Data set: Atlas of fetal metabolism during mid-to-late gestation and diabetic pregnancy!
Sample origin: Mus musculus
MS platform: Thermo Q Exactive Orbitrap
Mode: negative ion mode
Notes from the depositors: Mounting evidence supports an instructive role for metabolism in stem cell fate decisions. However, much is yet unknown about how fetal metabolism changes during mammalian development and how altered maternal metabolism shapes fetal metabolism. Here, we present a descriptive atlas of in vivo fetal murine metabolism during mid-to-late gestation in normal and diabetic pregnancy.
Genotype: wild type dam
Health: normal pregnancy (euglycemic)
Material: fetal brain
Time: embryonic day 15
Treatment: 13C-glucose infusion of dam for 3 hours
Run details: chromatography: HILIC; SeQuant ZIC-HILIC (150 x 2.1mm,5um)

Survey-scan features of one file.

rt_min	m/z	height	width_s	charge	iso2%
18.51	100.9945	6.9e4	24	-	-
18.51	500.8229	6.3e4	14	-	-
18.51	312.8742	4.4e4	14	-	-
18.51	394.8584	4.1e4	14	-	-
18.51	372.8764	3.4e4	14	-	-
18.56	472.8066	1.0e5	14	-	-
18.56	187.9330	8.4e4	24	-	-
18.56	246.9029	7.7e4	17	-	-
18.56	328.8480	5.4e4	14	-	-
18.56	266.9128	4.4e4	21	-	-
18.56	146.9851	3.8e4	34	-	-
18.56	121.0392	1.6e4	14	-	-
18.56	220.1456	1.5e4	21	-	-
18.62	448.7880	2.1e5	14	-	-
18.62	382.8165	1.9e5	21	-	-
18.62	464.7618	1.8e5	17	-	-
18.62	178.9327	8.9e4	38	-	-
18.62	216.9296	6.5e4	38	-	-
18.62	426.8063	6.2e4	14	-	-
18.62	388.8509	5.6e4	14	-	-
18.62	466.7596	5.5e4	17	-	-
18.62	384.8145	4.2e4	14	-	-
18.62	182.9964	4.1e4	31	-	-
18.62	138.9829	3.9e4	31	-	-
18.62	269.8793	3.6e4	31	-	-
18.68	304.8685	2.6e5	28	-	-
18.68	404.8242	1.1e5	28	-	-
18.68	161.9560	1.1e5	38	-	-
18.68	442.7803	1.1e5	28	-	-
18.68	564.7178	8.5e4	17	-	-
18.68	504.7800	5.7e4	27	-	-
18.68	158.9487	5.5e4	38	-	-
18.68	602.6731	5.2e4	14	-	-
18.68	306.8662	4.1e4	28	-	-
18.68	664.6732	3.8e4	31	-	-
18.68	520.7267	3.6e4	21	-	-
18.68	406.8222	2.9e4	20	-	-
18.68	163.9353	2.4e4	31	-	-
18.68	366.8681	2.2e4	20	-	-
18.68	180.9507	2.0e4	28	-	-
18.73	398.7904	1.6e5	34	-	-
18.73	480.7357	1.5e5	38	-	-
18.73	482.7337	6.5e4	38	-	-
18.73	542.7355	5.7e4	31	-	-
18.73	138.8960	4.3e4	20	-	-
18.73	642.6915	4.0e4	31	-	-
18.73	360.8348	3.7e4	31	-	-
18.73	444.7781	3.2e4	24	-	-
18.73	718.6024	3.1e4	45	-	-
18.73	604.7358	2.4e4	24	-	-
18.73	742.6469	2.1e4	38	-	-
18.79	238.8966	1.8e5	27	-	-
18.79	262.8771	1.2e5	38	-	-
18.79	72.9515	9.9e4	14	-	-
18.79	160.8931	9.9e4	31	-	-
18.79	160.9404	9.7e4	17	-	-
18.79	596.6655	9.5e4	41	-	-
18.79	182.8960	9.4e4	38	-	-
18.79	182.9548	8.5e4	65	-	-
18.79	244.9307	8.5e4	38	-	-
18.79	198.8287	7.2e4	27	-	-
18.79	116.9636	7.2e4	34	-	-
18.79	580.6921	7.1e4	45	-	-
18.79	198.8936	6.3e4	24	-	-
18.79	203.9070	6.0e4	34	-	-
18.79	284.8845	5.7e4	27	-	-
18.79	154.8623	5.5e4	34	-	-
18.79	582.6896	4.4e4	38	-	-
18.79	220.7982	4.2e4	21	-	-
18.79	158.9102	3.7e4	24	-	-
18.79	138.9567	3.4e4	34	-	-
18.79	184.9519	2.8e4	71	-	-
18.79	509.7304	2.7e4	28	-	-
18.79	210.8806	2.6e4	24	-	-
18.79	182.8648	2.5e4	28	-	-
18.79	620.6453	1.7e4	58	-	-
18.85	458.7543	2.1e5	34	-	-
18.85	414.7643	1.9e5	31	-	-
18.85	360.7961	1.9e5	27	-	-
18.85	256.8689	1.9e5	27	-	-
18.85	496.7097	1.8e5	34	-	-
18.85	222.9226	1.5e5	41	-	-
18.85	382.8426	1.4e5	27	-	-
18.85	520.7539	1.3e5	31	-	-
18.85	422.7963	1.1e5	27	-	-
18.85	301.8270	1.0e5	27	-	-
18.85	558.7097	1.0e5	38	1	45
18.85	156.9381	9.3e4	93	-	-
18.85	460.7523	8.2e4	31	-	-
18.85	160.9689	8.1e4	34	-	-
18.85	174.9227	8.0e4	31	-	-
18.85	498.7719	7.5e4	28	-	-
18.85	416.7625	7.4e4	31	-	-
18.85	658.6658	7.2e4	58	-	-
18.85	376.8086	7.1e4	24	-	-
18.85	159.9638	6.9e4	31	-	-
18.85	620.7099	6.5e4	34	-	-
18.85	236.7631	5.7e4	21	-	-
18.85	198.9325	5.6e4	34	-	-
18.85	160.9536	5.5e4	34	-	-
